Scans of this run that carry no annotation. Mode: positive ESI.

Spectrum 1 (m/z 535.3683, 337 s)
m/z = 221.1569 intensity = 5
m/z = 177.1283 intensity = 36
m/z = 155.1131 intensity = 14
m/z = 146.1069 intensity = 15
m/z = 134.1020 intensity = 5
m/z = 133.0988 intensity = 100
m/z = 124.0923 intensity = 27
m/z = 102.0779 intensity = 43

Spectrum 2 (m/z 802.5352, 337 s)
m/z = 802.5252 intensity = 41
m/z = 800.0197 intensity = 7
m/z = 799.5164 intensity = 6
m/z = 265.1878 intensity = 4
m/z = 221.1576 intensity = 19
m/z = 199.1427 intensity = 9
m/z = 178.1308 intensity = 6
m/z = 177.1281 intensity = 64
m/z = 175.1116 intensity = 8
m/z = 168.1216 intensity = 7
m/z = 166.1047 intensity = 4
m/z = 155.1128 intensity = 26
m/z = 146.1070 intensity = 18
m/z = 144.0898 intensity = 5
m/z = 134.1019 intensity = 6
m/z = 133.0985 intensity = 100
m/z = 131.0824 intensity = 7
m/z = 124.0919 intensity = 28
m/z = 117.1023 intensity = 5
m/z = 113.0710 intensity = 4
m/z = 111.0834 intensity = 4
m/z = 102.0774 intensity = 25

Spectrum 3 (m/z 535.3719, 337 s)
m/z = 221.1572 intensity = 5
m/z = 177.1276 intensity = 40
m/z = 155.1126 intensity = 15
m/z = 146.1068 intensity = 15
m/z = 134.1013 intensity = 5
m/z = 133.0983 intensity = 100
m/z = 124.0922 intensity = 31
m/z = 111.0833 intensity = 5
m/z = 102.0777 intensity = 53

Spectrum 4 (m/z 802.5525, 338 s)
m/z = 800.0120 intensity = 5
m/z = 799.5153 intensity = 4
m/z = 265.1868 intensity = 6
m/z = 221.1568 intensity = 17
m/z = 199.1414 intensity = 10
m/z = 178.1304 intensity = 6
m/z = 177.1274 intensity = 61
m/z = 175.1109 intensity = 8
m/z = 168.1209 intensity = 7
m/z = 155.1123 intensity = 22
m/z = 146.1062 intensity = 15
m/z = 144.0894 intensity = 5
m/z = 134.1008 intensity = 7
m/z = 133.0982 intensity = 100
m/z = 131.0821 intensity = 7
m/z = 124.0921 intensity = 23
m/z = 117.1016 intensity = 5
m/z = 102.0771 intensity = 24

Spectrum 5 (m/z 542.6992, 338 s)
m/z = 525.3312 intensity = 8
m/z = 481.3029 intensity = 9
m/z = 437.2731 intensity = 9
m/z = 393.2426 intensity = 10
m/z = 349.2137 intensity = 7
m/z = 305.1815 intensity = 5
m/z = 221.1576 intensity = 14
m/z = 190.1356 intensity = 5
m/z = 188.1187 intensity = 5
m/z = 178.1305 intensity = 5
m/z = 177.1273 intensity = 66
m/z = 175.1115 intensity = 4
m/z = 168.1212 intensity = 6
m/z = 166.1044 intensity = 12
m/z = 155.1123 intensity = 11
m/z = 146.1061 intensity = 21
m/z = 144.0896 intensity = 27
m/z = 134.1006 intensity = 6
m/z = 133.0981 intensity = 100
m/z = 131.0811 intensity = 5
m/z = 124.0916 intensity = 26
m/z = 102.0773 intensity = 41

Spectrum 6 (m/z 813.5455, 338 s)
m/z = 309.2157 intensity = 5
m/z = 287.1693 intensity = 5
m/z = 265.1874 intensity = 6
m/z = 254.1646 intensity = 5
m/z = 232.1476 intensity = 12
m/z = 222.1595 intensity = 4
m/z = 221.1571 intensity = 24
m/z = 210.1335 intensity = 17
m/z = 199.1410 intensity = 6
m/z = 188.1193 intensity = 29
m/z = 178.1303 intensity = 9
m/z = 177.1271 intensity = 71
m/z = 175.1122 intensity = 8
m/z = 166.1040 intensity = 45
m/z = 155.1125 intensity = 9
m/z = 146.1074 intensity = 5
m/z = 144.0893 intensity = 65
m/z = 134.1015 intensity = 8
m/z = 133.0979 intensity = 100
m/z = 131.0808 intensity = 5
m/z = 124.0919 intensity = 8
m/z = 117.1010 intensity = 7

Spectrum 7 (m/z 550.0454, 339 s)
m/z = 221.1555 intensity = 5
m/z = 178.1302 intensity = 4
m/z = 177.1268 intensity = 43
m/z = 175.1097 intensity = 4
m/z = 155.1120 intensity = 17
m/z = 146.1058 intensity = 19
m/z = 134.1003 intensity = 6
m/z = 133.0978 intensity = 100
m/z = 131.0808 intensity = 4
m/z = 124.0914 intensity = 34
m/z = 111.0821 intensity = 4
m/z = 102.0772 intensity = 53

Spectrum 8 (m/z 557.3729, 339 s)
m/z = 555.3473 intensity = 5
m/z = 525.3302 intensity = 8
m/z = 481.3007 intensity = 8
m/z = 437.2691 intensity = 9
m/z = 393.2405 intensity = 9
m/z = 349.2101 intensity = 8
m/z = 305.1814 intensity = 4
m/z = 221.1562 intensity = 14
m/z = 188.1179 intensity = 5
m/z = 178.1292 intensity = 7
m/z = 177.1269 intensity = 62
m/z = 175.1100 intensity = 6
m/z = 168.1196 intensity = 8
m/z = 166.1029 intensity = 12
m/z = 155.1115 intensity = 11
m/z = 146.1054 intensity = 19
m/z = 144.0886 intensity = 33
m/z = 134.1003 intensity = 6
m/z = 133.0974 intensity = 100
m/z = 131.0808 intensity = 5
m/z = 124.0910 intensity = 30
m/z = 102.0772 intensity = 35

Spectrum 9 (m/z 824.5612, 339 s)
m/z = 822.5283 intensity = 4
m/z = 822.0252 intensity = 7
m/z = 821.5240 intensity = 5
m/z = 265.1850 intensity = 5
m/z = 221.1561 intensity = 17
m/z = 199.1410 intensity = 9
m/z = 178.1292 intensity = 5
m/z = 177.1265 intensity = 63
m/z = 175.1103 intensity = 9
m/z = 168.1202 intensity = 8
m/z = 155.1118 intensity = 22
m/z = 146.1053 intensity = 19
m/z = 144.0889 intensity = 4
m/z = 134.1006 intensity = 7
m/z = 133.0973 intensity = 100
m/z = 131.0817 intensity = 6
m/z = 124.0908 intensity = 22
m/z = 117.1008 intensity = 6
m/z = 102.0769 intensity = 23

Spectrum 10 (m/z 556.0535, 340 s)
m/z = 525.3293 intensity = 7
m/z = 481.3003 intensity = 9
m/z = 437.2697 intensity = 10
m/z = 393.2403 intensity = 9
m/z = 349.2114 intensity = 8
m/z = 221.1555 intensity = 14
m/z = 188.1168 intensity = 5
m/z = 178.1299 intensity = 6
m/z = 177.1265 intensity = 64
m/z = 175.1111 intensity = 6
m/z = 168.1196 intensity = 8
m/z = 166.1035 intensity = 15
m/z = 155.1118 intensity = 12
m/z = 146.1057 intensity = 22
m/z = 144.0886 intensity = 32
m/z = 134.1003 intensity = 8
m/z = 133.0974 intensity = 100
m/z = 131.0806 intensity = 5
m/z = 124.0912 intensity = 31
m/z = 117.1010 intensity = 4
m/z = 102.0767 intensity = 39

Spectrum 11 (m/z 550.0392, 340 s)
m/z = 221.1532 intensity = 5
m/z = 177.1246 intensity = 40
m/z = 155.1099 intensity = 16
m/z = 146.1038 intensity = 20
m/z = 134.0991 intensity = 6
m/z = 133.0960 intensity = 100
m/z = 131.0798 intensity = 4
m/z = 124.0899 intensity = 32
m/z = 111.0807 intensity = 4
m/z = 102.0758 intensity = 55

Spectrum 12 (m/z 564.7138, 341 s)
m/z = 221.1530 intensity = 6
m/z = 178.1281 intensity = 4
m/z = 177.1250 intensity = 44
m/z = 175.1081 intensity = 4
m/z = 155.1100 intensity = 18
m/z = 146.1044 intensity = 20
m/z = 134.0993 intensity = 7
m/z = 133.0962 intensity = 100
m/z = 131.0786 intensity = 5
m/z = 124.0899 intensity = 34
m/z = 102.0761 intensity = 46

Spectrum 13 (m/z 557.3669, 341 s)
m/z = 525.3237 intensity = 8
m/z = 481.2943 intensity = 8
m/z = 437.2644 intensity = 7
m/z = 393.2379 intensity = 11
m/z = 349.2068 intensity = 10
m/z = 305.1779 intensity = 5
m/z = 221.1526 intensity = 14
m/z = 190.1334 intensity = 5
m/z = 188.1151 intensity = 6
m/z = 178.1274 intensity = 7
m/z = 177.1244 intensity = 65
m/z = 175.1082 intensity = 5
m/z = 168.1186 intensity = 7
m/z = 166.1008 intensity = 15
m/z = 155.1102 intensity = 14
m/z = 146.1035 intensity = 24
m/z = 144.0867 intensity = 31
m/z = 134.0983 intensity = 7
m/z = 133.0957 intensity = 100
m/z = 131.0793 intensity = 7
m/z = 124.0891 intensity = 29
m/z = 102.0756 intensity = 38

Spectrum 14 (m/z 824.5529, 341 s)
m/z = 822.0172 intensity = 6
m/z = 821.5156 intensity = 6
m/z = 309.2127 intensity = 4
m/z = 265.1816 intensity = 5
m/z = 221.1532 intensity = 16
m/z = 199.1382 intensity = 10
m/z = 190.1315 intensity = 4
m/z = 188.1151 intensity = 5
m/z = 178.1274 intensity = 6
m/z = 177.1242 intensity = 57
m/z = 175.1084 intensity = 12
m/z = 168.1183 intensity = 7
m/z = 166.1002 intensity = 6
m/z = 155.1093 intensity = 19
m/z = 146.1043 intensity = 19
m/z = 144.0873 intensity = 7
m/z = 134.0986 intensity = 7
m/z = 133.0957 intensity = 100
m/z = 131.0788 intensity = 7
m/z = 124.0899 intensity = 23
m/z = 117.0997 intensity = 6
m/z = 102.0757 intensity = 20

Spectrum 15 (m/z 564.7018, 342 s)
m/z = 221.1475 intensity = 5
m/z = 177.1204 intensity = 41
m/z = 175.1040 intensity = 4
m/z = 155.1058 intensity = 14
m/z = 146.1004 intensity = 19
m/z = 134.0955 intensity = 6
m/z = 133.0928 intensity = 100
m/z = 131.0765 intensity = 6
m/z = 124.0868 intensity = 31
m/z = 111.0788 intensity = 5
m/z = 102.0734 intensity = 44

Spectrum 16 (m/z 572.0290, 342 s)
m/z = 570.3383 intensity = 7
m/z = 569.3383 intensity = 8
m/z = 525.3088 intensity = 7
m/z = 481.2821 intensity = 8
m/z = 437.2545 intensity = 9
m/z = 393.2250 intensity = 9
m/z = 349.1978 intensity = 6
m/z = 305.1697 intensity = 5
m/z = 265.1761 intensity = 4
m/z = 221.1480 intensity = 15
m/z = 188.1107 intensity = 7
m/z = 178.1239 intensity = 5
m/z = 177.1200 intensity = 66
m/z = 168.1139 intensity = 7
m/z = 166.0975 intensity = 14
m/z = 155.1058 intensity = 12
m/z = 146.1001 intensity = 24
m/z = 144.0837 intensity = 34
m/z = 134.0952 intensity = 7
m/z = 133.0923 intensity = 100
m/z = 124.0868 intensity = 31
m/z = 102.0728 intensity = 36

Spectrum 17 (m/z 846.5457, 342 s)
m/z = 844.5163 intensity = 5
m/z = 844.0134 intensity = 8
m/z = 843.5065 intensity = 6
m/z = 265.1755 intensity = 6
m/z = 221.1471 intensity = 18
m/z = 219.1319 intensity = 4
m/z = 199.1335 intensity = 13
m/z = 178.1237 intensity = 5
m/z = 177.1196 intensity = 74
m/z = 175.1051 intensity = 9
m/z = 168.1144 intensity = 8
m/z = 166.0974 intensity = 5
m/z = 155.1056 intensity = 26
m/z = 146.1001 intensity = 19
m/z = 144.0826 intensity = 5
m/z = 134.0950 intensity = 9
m/z = 133.0923 intensity = 100
m/z = 131.0763 intensity = 10
m/z = 124.0867 intensity = 25
m/z = 117.0971 intensity = 7
m/z = 113.0655 intensity = 4
m/z = 102.0726 intensity = 23

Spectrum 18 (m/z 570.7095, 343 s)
m/z = 525.3123 intensity = 6
m/z = 481.2812 intensity = 7
m/z = 437.2532 intensity = 8
m/z = 393.2275 intensity = 7
m/z = 349.1968 intensity = 7
m/z = 221.1481 intensity = 14
m/z = 190.1292 intensity = 4
m/z = 188.1111 intensity = 5
m/z = 178.1227 intensity = 5
m/z = 177.1200 intensity = 49
m/z = 175.1038 intensity = 6
m/z = 168.1138 intensity = 6
m/z = 166.0971 intensity = 13
m/z = 155.1055 intensity = 10
m/z = 146.1004 intensity = 19
m/z = 144.0833 intensity = 28
m/z = 134.0955 intensity = 5
m/z = 133.0921 intensity = 100
m/z = 131.0766 intensity = 6
m/z = 124.0868 intensity = 25
m/z = 117.0966 intensity = 4
m/z = 102.0733 intensity = 32

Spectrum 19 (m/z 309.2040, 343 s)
m/z = 287.1837 intensity = 8
m/z = 265.1578 intensity = 8
m/z = 248.1944 intensity = 11
m/z = 247.1922 intensity = 16
m/z = 220.1387 intensity = 8
m/z = 195.0769 intensity = 9
m/z = 183.1282 intensity = 16
m/z = 182.1250 intensity = 79
m/z = 180.1111 intensity = 10
m/z = 164.1369 intensity = 8
m/z = 164.1124 intensity = 26
m/z = 159.1232 intensity = 9
m/z = 156.0912 intensity = 8
m/z = 146.1063 intensity = 9
m/z = 145.0342 intensity = 8
m/z = 137.0464 intensity = 8
m/z = 126.0965 intensity = 13
m/z = 124.1078 intensity = 8
m/z = 123.1058 intensity = 26
m/z = 122.1017 intensity = 100
m/z = 119.1037 intensity = 8
m/z = 108.0902 intensity = 8

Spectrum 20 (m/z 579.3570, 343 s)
m/z = 221.1399 intensity = 5
m/z = 177.1139 intensity = 44
m/z = 155.1007 intensity = 15
m/z = 146.0954 intensity = 19
m/z = 134.0905 intensity = 6
m/z = 133.0880 intensity = 100
m/z = 131.0716 intensity = 5
m/z = 124.0823 intensity = 32
m/z = 117.0923 intensity = 4
m/z = 111.0740 intensity = 5
m/z = 102.0697 intensity = 55

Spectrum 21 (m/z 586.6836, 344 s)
m/z = 584.9927 intensity = 6
m/z = 569.3169 intensity = 7
m/z = 525.2909 intensity = 6
m/z = 481.2639 intensity = 6
m/z = 437.2388 intensity = 9
m/z = 393.2123 intensity = 9
m/z = 349.1849 intensity = 7
m/z = 221.1397 intensity = 17
m/z = 188.1034 intensity = 6
m/z = 178.1171 intensity = 5
m/z = 177.1139 intensity = 71
m/z = 175.0980 intensity = 6
m/z = 168.1082 intensity = 7
m/z = 166.0910 intensity = 16
m/z = 155.1001 intensity = 15
m/z = 146.0950 intensity = 20
m/z = 144.0786 intensity = 30
m/z = 134.0902 intensity = 6
m/z = 133.0878 intensity = 100
m/z = 131.0720 intensity = 5
m/z = 124.0823 intensity = 29
m/z = 102.0696 intensity = 35

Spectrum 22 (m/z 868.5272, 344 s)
m/z = 865.9972 intensity = 9
m/z = 865.4872 intensity = 6
m/z = 265.1654 intensity = 7
m/z = 221.1397 intensity = 18
m/z = 199.1265 intensity = 13
m/z = 188.1032 intensity = 6
m/z = 178.1161 intensity = 6
m/z = 177.1133 intensity = 63
m/z = 175.0973 intensity = 12
m/z = 168.1087 intensity = 7
m/z = 166.0910 intensity = 8
m/z = 155.1000 intensity = 20
m/z = 146.0951 intensity = 21
m/z = 144.0781 intensity = 11
m/z = 134.0904 intensity = 9
m/z = 133.0878 intensity = 100
m/z = 131.0720 intensity = 7
m/z = 124.0820 intensity = 25
m/z = 117.0926 intensity = 7
m/z = 113.0616 intensity = 4
m/z = 102.0691 intensity = 22

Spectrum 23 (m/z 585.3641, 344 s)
m/z = 569.3185 intensity = 8
m/z = 525.2928 intensity = 8
m/z = 481.2659 intensity = 8
m/z = 437.2395 intensity = 9
m/z = 393.2118 intensity = 10
m/z = 349.1861 intensity = 8
m/z = 221.1401 intensity = 19
m/z = 190.1217 intensity = 5
m/z = 188.1040 intensity = 9
m/z = 178.1161 intensity = 6
m/z = 177.1137 intensity = 73
m/z = 175.0975 intensity = 5
m/z = 168.1083 intensity = 8
m/z = 166.0914 intensity = 19
m/z = 155.1003 intensity = 15
m/z = 146.0950 intensity = 23
m/z = 144.0782 intensity = 30
m/z = 134.0911 intensity = 7
m/z = 133.0877 intensity = 100
m/z = 131.0714 intensity = 5
m/z = 124.0823 intensity = 32
m/z = 102.0693 intensity = 35

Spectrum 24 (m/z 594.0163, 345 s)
m/z = 300.1763 intensity = 5
m/z = 221.1344 intensity = 5
m/z = 178.1121 intensity = 4
m/z = 177.1092 intensity = 48
m/z = 175.0940 intensity = 5
m/z = 155.0965 intensity = 17
m/z = 146.0914 intensity = 19
m/z = 144.0743 intensity = 4
m/z = 134.0872 intensity = 7
m/z = 133.0847 intensity = 100
m/z = 131.0676 intensity = 5
m/z = 124.0793 intensity = 37
m/z = 117.0904 intensity = 4
m/z = 113.0586 intensity = 4
m/z = 111.0721 intensity = 5
m/z = 102.0670 intensity = 56

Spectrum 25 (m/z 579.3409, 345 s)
m/z = 221.1341 intensity = 4
m/z = 178.1113 intensity = 4
m/z = 177.1091 intensity = 42
m/z = 155.0959 intensity = 18
m/z = 146.0911 intensity = 21
m/z = 134.0870 intensity = 8
m/z = 133.0841 intensity = 100
m/z = 131.0688 intensity = 5
m/z = 124.0790 intensity = 34
m/z = 102.0669 intensity = 46

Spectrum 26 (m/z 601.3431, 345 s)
m/z = 599.3195 intensity = 6
m/z = 569.3020 intensity = 6
m/z = 525.2778 intensity = 6
m/z = 481.2521 intensity = 7
m/z = 437.2269 intensity = 8
m/z = 393.2012 intensity = 9
m/z = 349.1759 intensity = 8
m/z = 221.1342 intensity = 15
m/z = 190.1164 intensity = 5
m/z = 188.1000 intensity = 7
m/z = 178.1121 intensity = 6
m/z = 177.1091 intensity = 61
m/z = 168.1040 intensity = 7
m/z = 166.0873 intensity = 19
m/z = 155.0961 intensity = 12
m/z = 146.0912 intensity = 23
m/z = 144.0745 intensity = 29
m/z = 134.0869 intensity = 6
m/z = 133.0844 intensity = 100
m/z = 131.0675 intensity = 6
m/z = 124.0793 intensity = 27
m/z = 102.0669 intensity = 30

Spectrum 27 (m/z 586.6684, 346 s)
m/z = 584.9758 intensity = 8
m/z = 569.3031 intensity = 6
m/z = 481.2526 intensity = 8
m/z = 437.2276 intensity = 6
m/z = 393.2018 intensity = 10
m/z = 349.1763 intensity = 6
m/z = 221.1345 intensity = 14
m/z = 188.0997 intensity = 10
m/z = 178.1111 intensity = 6
m/z = 177.1089 intensity = 53
m/z = 175.0930 intensity = 5
m/z = 168.1035 intensity = 6
m/z = 166.0876 intensity = 14
m/z = 155.0950 intensity = 11
m/z = 146.0908 intensity = 19
m/z = 144.0741 intensity = 23
m/z = 134.0866 intensity = 7
m/z = 133.0841 intensity = 100
m/z = 131.0682 intensity = 5
m/z = 124.0791 intensity = 28
m/z = 111.0718 intensity = 5
m/z = 102.0667 intensity = 29

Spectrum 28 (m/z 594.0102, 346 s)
m/z = 221.1314 intensity = 6
m/z = 177.1074 intensity = 43
m/z = 155.0952 intensity = 16
m/z = 146.0899 intensity = 19
m/z = 144.0723 intensity = 5
m/z = 134.0858 intensity = 7
m/z = 133.0830 intensity = 100
m/z = 131.0657 intensity = 5
m/z = 124.0779 intensity = 35
m/z = 117.0884 intensity = 4
m/z = 111.0697 intensity = 6
m/z = 102.0658 intensity = 59

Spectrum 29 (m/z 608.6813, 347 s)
m/z = 221.1319 intensity = 9
m/z = 178.1103 intensity = 4
m/z = 177.1075 intensity = 51
m/z = 175.0905 intensity = 5
m/z = 168.1016 intensity = 6
m/z = 166.0852 intensity = 5
m/z = 155.0950 intensity = 23
m/z = 146.0900 intensity = 19
m/z = 144.0726 intensity = 8
m/z = 134.0861 intensity = 6
m/z = 133.0830 intensity = 100
m/z = 131.0655 intensity = 5
m/z = 124.0777 intensity = 33
m/z = 111.0706 intensity = 5
m/z = 102.0658 intensity = 45

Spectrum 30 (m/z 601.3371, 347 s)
m/z = 569.2978 intensity = 5
m/z = 525.2698 intensity = 6
m/z = 481.2478 intensity = 8
m/z = 437.2215 intensity = 7
m/z = 393.1966 intensity = 6
m/z = 349.1709 intensity = 6
m/z = 221.1316 intensity = 13
m/z = 190.1132 intensity = 5
m/z = 188.0977 intensity = 7
m/z = 178.1105 intensity = 6
m/z = 177.1072 intensity = 62
m/z = 175.0923 intensity = 5
m/z = 168.1009 intensity = 9
m/z = 166.0852 intensity = 17
m/z = 155.0930 intensity = 15
m/z = 146.0897 intensity = 20
m/z = 144.0727 intensity = 30
m/z = 134.0853 intensity = 7
m/z = 133.0829 intensity = 100
m/z = 131.0676 intensity = 6
m/z = 124.0775 intensity = 30
m/z = 102.0657 intensity = 35

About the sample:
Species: Homo sapiens
Acquired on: maXis
Study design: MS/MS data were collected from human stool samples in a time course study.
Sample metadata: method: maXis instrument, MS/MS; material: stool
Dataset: Human Stool Study from Human Stool
